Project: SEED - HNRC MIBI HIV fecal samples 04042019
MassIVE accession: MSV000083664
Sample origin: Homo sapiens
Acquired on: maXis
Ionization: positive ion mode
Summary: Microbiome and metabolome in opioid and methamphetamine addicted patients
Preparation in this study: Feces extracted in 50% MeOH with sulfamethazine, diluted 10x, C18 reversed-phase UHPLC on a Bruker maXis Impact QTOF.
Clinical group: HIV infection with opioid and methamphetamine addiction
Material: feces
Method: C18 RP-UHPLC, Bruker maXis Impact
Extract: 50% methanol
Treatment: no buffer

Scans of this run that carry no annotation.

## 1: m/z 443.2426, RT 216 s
89.0605 (108), 133.0873 (92), 305.1619 (86), 349.1886 (110), 393.2160 (147), 405.2168 (108), 437.2429 (128), 440.2335 (160), 440.7345 (122), 443.2418 (999)

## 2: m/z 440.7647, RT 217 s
89.0603 (333), 133.0863 (316), 150.0570 (821), 168.1032 (280), 299.1425 (429), 317.1537 (999), 318.1587 (227), 349.1882 (291), 405.2144 (251), 437.2403 (248)

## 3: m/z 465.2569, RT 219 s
89.0606 (85), 133.0877 (62), 349.1898 (83), 393.2170 (118), 405.2171 (80), 437.2422 (94), 449.2430 (94), 462.2470 (142), 462.7490 (90), 465.2563 (999)

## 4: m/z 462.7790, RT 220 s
89.0607 (999), 133.0874 (864), 177.1145 (301), 305.1626 (372), 349.1893 (576), 361.1902 (363), 393.2154 (681), 405.2153 (435), 437.2459 (591), 449.2455 (421)

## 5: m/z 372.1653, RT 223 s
133.0776 (31), 148.0526 (551), 148.0890 (119), 149.0552 (41), 176.0845 (999), 177.0875 (95), 372.1652 (219)

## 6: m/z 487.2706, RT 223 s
89.0608 (65), 133.0877 (64), 180.1048 (105), 303.1756 (86), 349.1885 (64), 393.2164 (83), 437.2434 (68), 484.2618 (87), 484.7638 (79), 487.2705 (999)

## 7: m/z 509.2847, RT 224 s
89.0607 (49), 133.0874 (44), 349.1901 (44), 393.2163 (59), 437.2435 (64), 481.2705 (53), 493.2708 (40), 506.2758 (99), 506.7776 (70), 509.2842 (999)

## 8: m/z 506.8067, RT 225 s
89.0605 (999), 133.0878 (988), 177.1149 (405), 305.1631 (425), 349.1895 (548), 393.2167 (669), 437.2437 (754), 449.2432 (444), 481.2716 (651), 493.2719 (521)

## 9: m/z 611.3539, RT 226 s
166.0886 (53), 345.1877 (693), 346.1909 (150), 470.2742 (775), 471.2772 (234), 486.2695 (550), 487.2728 (163), 608.3282 (49), 609.3332 (39), 611.3502 (999)

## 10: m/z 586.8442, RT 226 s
89.0606 (773), 133.0878 (999), 177.1148 (323), 217.1083 (330), 261.1354 (415), 305.1637 (400), 349.1898 (501), 393.2173 (615), 437.2440 (590), 481.2711 (416)

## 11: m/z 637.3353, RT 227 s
343.1720 (351), 344.1795 (999), 345.1827 (218), 469.2659 (203), 470.2699 (71), 512.2491 (144), 513.2527 (46), 633.8518 (33), 634.3535 (27), 637.3354 (509)

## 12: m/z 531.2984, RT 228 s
89.0607 (54), 133.0877 (47), 349.1898 (31), 393.2156 (46), 437.2440 (51), 481.2715 (47), 493.2724 (33), 528.2895 (75), 528.7910 (57), 531.2980 (999)

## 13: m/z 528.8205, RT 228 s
89.0608 (693), 133.0880 (999), 177.1141 (319), 180.1045 (351), 305.1639 (304), 393.2162 (490), 437.2437 (565), 481.2687 (494), 493.2710 (347), 525.2999 (382)

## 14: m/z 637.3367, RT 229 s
343.1722 (347), 344.1797 (999), 345.1829 (217), 469.2663 (154), 470.2701 (54), 512.2493 (115), 513.2521 (36), 633.8520 (78), 634.3536 (59), 637.3357 (330)

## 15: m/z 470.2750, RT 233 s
126.0935 (55), 166.0891 (173), 178.0897 (30), 180.1056 (70), 285.1652 (76), 344.1804 (147), 345.1881 (999), 346.1909 (210), 347.1945 (31), 470.2748 (393)

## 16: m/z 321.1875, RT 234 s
83.0865 (172), 108.0823 (791), 126.0932 (304), 136.0777 (678), 150.0938 (999), 151.0969 (84), 168.1048 (702), 178.0892 (366), 196.1003 (204), 233.1692 (82)

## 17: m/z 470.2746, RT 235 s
126.0934 (56), 166.0893 (88), 180.1053 (44), 272.1575 (27), 285.1654 (42), 344.1804 (57), 345.1880 (999), 346.1913 (229), 347.1943 (27), 470.2743 (525)

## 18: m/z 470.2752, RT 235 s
83.0868 (31), 126.0930 (60), 166.0892 (105), 180.1056 (50), 272.1576 (30), 285.1664 (52), 344.1801 (59), 345.1883 (999), 346.1916 (220), 470.2745 (460)

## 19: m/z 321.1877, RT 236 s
83.0869 (257), 108.0824 (999), 126.0934 (470), 134.1000 (129), 136.0772 (890), 150.0939 (988), 168.1045 (899), 178.0896 (434), 196.1014 (311), 233.1693 (132)

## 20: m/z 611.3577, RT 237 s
301.1616 (137), 329.1566 (68), 343.1728 (182), 344.1803 (440), 345.1838 (100), 468.2598 (999), 469.2633 (331), 593.3462 (620), 594.3492 (251), 611.3567 (56)

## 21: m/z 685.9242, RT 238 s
89.0608 (676), 133.0882 (999), 177.1149 (417), 261.1358 (219), 305.1638 (266), 349.1904 (309), 393.2180 (321), 437.2445 (478), 481.2725 (382), 525.2985 (370)

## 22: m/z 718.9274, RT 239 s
89.0611 (562), 133.0878 (999), 177.1154 (402), 305.1630 (271), 349.1912 (268), 393.2175 (303), 437.2442 (363), 481.2721 (371), 525.2980 (320), 569.3259 (180)

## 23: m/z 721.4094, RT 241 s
89.0605 (146), 133.0878 (284), 177.1156 (89), 345.1523 (136), 488.2486 (54), 525.3020 (40), 599.3209 (82), 718.3965 (92), 718.8976 (67), 721.4061 (999)

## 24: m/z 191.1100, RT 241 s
91.0554 (159), 105.0716 (50), 107.0509 (108), 115.0558 (240), 116.0627 (58), 117.0715 (999), 118.0779 (165), 129.0717 (42), 130.0798 (87), 145.1035 (202)

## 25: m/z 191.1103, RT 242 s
91.0555 (204), 105.0736 (59), 107.0502 (91), 115.0559 (196), 116.0632 (89), 117.0716 (999), 118.0777 (105), 128.0652 (56), 130.0796 (86), 145.1029 (137)

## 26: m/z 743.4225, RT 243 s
89.0609 (142), 133.0882 (266), 177.1154 (97), 437.2449 (50), 481.2717 (55), 525.3001 (44), 740.4084 (82), 740.9147 (58), 741.4116 (47), 743.4202 (999)

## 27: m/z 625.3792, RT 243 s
301.1642 (109), 343.1759 (130), 344.1836 (384), 345.1872 (88), 468.2643 (999), 469.2679 (326), 470.2710 (59), 593.3523 (712), 594.3553 (295), 622.0489 (170)

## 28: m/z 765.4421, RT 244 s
89.0621 (82), 133.0893 (125), 177.1172 (54), 393.2212 (40), 437.2487 (44), 481.2776 (53), 525.3067 (51), 762.4339 (90), 762.9338 (69), 765.4418 (999)

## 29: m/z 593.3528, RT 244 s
166.0913 (29), 343.1762 (215), 344.1836 (464), 345.1911 (529), 346.1945 (92), 468.2642 (87), 469.2707 (96), 470.2800 (999), 471.2832 (256), 593.3517 (178)

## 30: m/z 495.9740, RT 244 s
89.0630 (194), 133.0886 (175), 148.0779 (228), 168.1061 (163), 180.1061 (187), 202.0906 (355), 373.2262 (173), 398.3553 (999), 399.3589 (280), 416.3674 (477)

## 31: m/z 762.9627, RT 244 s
87.0460 (122), 89.0619 (594), 133.0895 (999), 137.0642 (98), 177.1165 (393), 180.1073 (87), 437.2496 (147), 481.2802 (100), 525.3063 (110), 569.3378 (139)

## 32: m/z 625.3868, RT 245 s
301.1681 (131), 329.1638 (64), 343.1801 (148), 344.1877 (401), 345.1916 (90), 468.2700 (999), 469.2737 (330), 593.3593 (720), 594.3625 (287), 622.0561 (230)

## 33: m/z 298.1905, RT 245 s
83.0885 (616), 126.0963 (738), 152.0761 (299), 166.0927 (836), 180.1088 (371), 212.1391 (276), 213.1468 (448), 225.1485 (319), 272.1633 (347), 285.1718 (999)

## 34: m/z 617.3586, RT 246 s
148.0793 (115), 190.0918 (224), 202.0922 (397), 315.1812 (264), 327.1817 (180), 367.1787 (185), 492.2688 (656), 493.2724 (209), 595.3733 (100), 617.3574 (999)

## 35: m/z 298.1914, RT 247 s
83.0890 (634), 126.0966 (694), 152.0774 (301), 166.0933 (886), 178.0925 (269), 180.1096 (291), 212.1391 (348), 213.1470 (363), 272.1641 (303), 285.1727 (999)

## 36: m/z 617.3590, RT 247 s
148.0795 (118), 190.0919 (209), 202.0924 (420), 315.1813 (253), 327.1826 (205), 367.1801 (152), 492.2698 (698), 493.2741 (219), 540.0318 (118), 617.3596 (999)

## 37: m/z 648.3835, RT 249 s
89.0624 (78), 133.0903 (115), 144.0804 (85), 166.0939 (102), 180.1068 (238), 303.1781 (71), 347.1716 (104), 522.2744 (94), 558.3079 (89), 648.3833 (999)

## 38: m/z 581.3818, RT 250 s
89.0612 (84), 133.0871 (102), 180.1050 (190), 331.1752 (91), 331.2083 (425), 332.2129 (114), 456.2952 (999), 457.3026 (297), 579.3606 (256), 581.3810 (884)

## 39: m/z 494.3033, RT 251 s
396.3346 (473), 397.3374 (151), 398.3420 (21), 414.3454 (999), 415.3485 (295), 416.3515 (42), 494.3032 (122)

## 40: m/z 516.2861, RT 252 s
126.0922 (12), 147.1170 (11), 180.1054 (69), 213.1260 (18), 389.1764 (12), 396.3345 (292), 397.3366 (82), 398.3421 (20), 513.1830 (20), 516.2859 (999)

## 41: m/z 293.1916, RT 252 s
83.0858 (82), 108.0825 (999), 109.0873 (99), 122.0985 (97), 126.0932 (85), 150.0934 (174), 166.0876 (71), 168.1044 (920), 169.1081 (197), 274.2218 (170)

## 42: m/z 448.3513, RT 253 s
100.0768 (22), 128.0725 (200), 161.1355 (38), 255.2158 (26), 273.2270 (33), 325.1606 (23), 428.3248 (44), 430.3404 (999), 431.3436 (333), 432.3477 (47)

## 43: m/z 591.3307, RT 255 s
255.1906 (116), 299.1815 (999), 300.1849 (212), 345.1884 (47), 422.2531 (46), 423.2600 (49), 466.2427 (38), 467.2497 (39), 470.2747 (94), 591.3295 (155)

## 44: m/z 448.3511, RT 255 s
126.0928 (54), 128.0731 (174), 161.1367 (68), 180.1053 (98), 255.2135 (96), 273.2273 (101), 325.1591 (87), 430.3408 (999), 431.3412 (343), 448.3483 (49)

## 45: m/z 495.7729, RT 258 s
126.0932 (69), 133.0883 (43), 168.1042 (42), 180.1056 (75), 198.9707 (35), 327.0922 (51), 345.1509 (61), 369.1483 (72), 371.0815 (55), 494.2354 (999)

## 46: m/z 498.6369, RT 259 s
126.0932 (318), 168.1028 (235), 180.1057 (450), 198.9669 (208), 345.1514 (843), 363.1635 (335), 369.0676 (223), 371.0810 (377), 495.2376 (602), 496.2423 (999)

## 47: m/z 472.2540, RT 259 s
180.1052 (190), 269.1336 (212), 287.1446 (999), 288.1480 (193), 329.1563 (231), 330.1418 (260), 347.1672 (985), 348.1701 (202), 412.2314 (379), 472.2538 (767)

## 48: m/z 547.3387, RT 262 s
133.0883 (80), 180.1057 (87), 271.1485 (87), 272.1569 (271), 297.1659 (403), 298.1729 (999), 299.1777 (237), 422.2520 (665), 423.2574 (235), 547.3373 (559)

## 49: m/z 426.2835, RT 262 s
83.0857 (51), 122.0978 (71), 126.0927 (65), 180.1052 (52), 202.0879 (62), 272.1577 (49), 300.1890 (85), 301.1967 (999), 302.1998 (224), 426.2833 (495)

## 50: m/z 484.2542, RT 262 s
180.1049 (78), 194.0865 (61), 271.1494 (101), 299.1451 (91), 331.1715 (424), 332.1733 (84), 359.1668 (999), 360.1706 (306), 361.1798 (66), 383.3590 (78)

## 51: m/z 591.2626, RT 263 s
266.1029 (208), 292.1187 (70), 308.1510 (190), 378.1577 (50), 396.1682 (138), 438.2165 (112), 456.2272 (999), 457.2306 (310), 458.2336 (47), 482.2075 (94)

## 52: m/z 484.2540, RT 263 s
180.1053 (263), 331.1720 (388), 359.1676 (999), 360.1687 (213), 361.1816 (274), 382.3575 (269), 383.3575 (830), 401.3706 (248), 481.3252 (334), 482.3266 (186)

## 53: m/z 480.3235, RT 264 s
359.1680 (79), 380.3389 (999), 381.3419 (316), 382.3540 (862), 383.3575 (260), 398.3499 (224), 400.3647 (240), 401.3668 (85), 478.3085 (271), 480.3229 (401)

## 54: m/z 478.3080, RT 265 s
380.3387 (999), 381.3416 (285), 382.3488 (65), 398.3497 (339), 399.3535 (109), 400.3607 (25), 478.3077 (288)

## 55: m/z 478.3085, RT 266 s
345.2245 (119), 380.3400 (999), 381.3419 (325), 382.3552 (661), 383.3572 (160), 398.3502 (374), 399.3533 (123), 400.3649 (325), 401.3685 (73), 478.3092 (318)

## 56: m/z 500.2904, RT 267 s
180.1052 (578), 345.1514 (999), 346.1563 (216), 347.1664 (208), 363.1568 (165), 380.3409 (400), 381.3407 (135), 382.3551 (521), 383.3583 (112), 500.2911 (391)

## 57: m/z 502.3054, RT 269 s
126.0940 (38), 180.1048 (43), 327.1427 (23), 345.1512 (999), 346.1533 (197), 347.1642 (36), 382.3548 (588), 383.3584 (197), 384.3608 (24), 502.3072 (296)

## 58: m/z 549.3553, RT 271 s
299.1816 (464), 300.1890 (999), 301.1930 (225), 302.1965 (27), 424.2682 (157), 425.2750 (249), 426.2801 (88), 549.3546 (430)

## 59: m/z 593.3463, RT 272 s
301.1610 (217), 329.1562 (115), 343.1730 (219), 344.1800 (486), 345.1848 (230), 466.2436 (218), 468.2588 (801), 469.2630 (291), 470.2739 (244), 593.3466 (999)

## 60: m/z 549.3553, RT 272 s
299.1818 (469), 300.1892 (999), 301.1927 (212), 302.1950 (22), 424.2682 (111), 425.2754 (198), 426.2797 (61), 549.3548 (297)
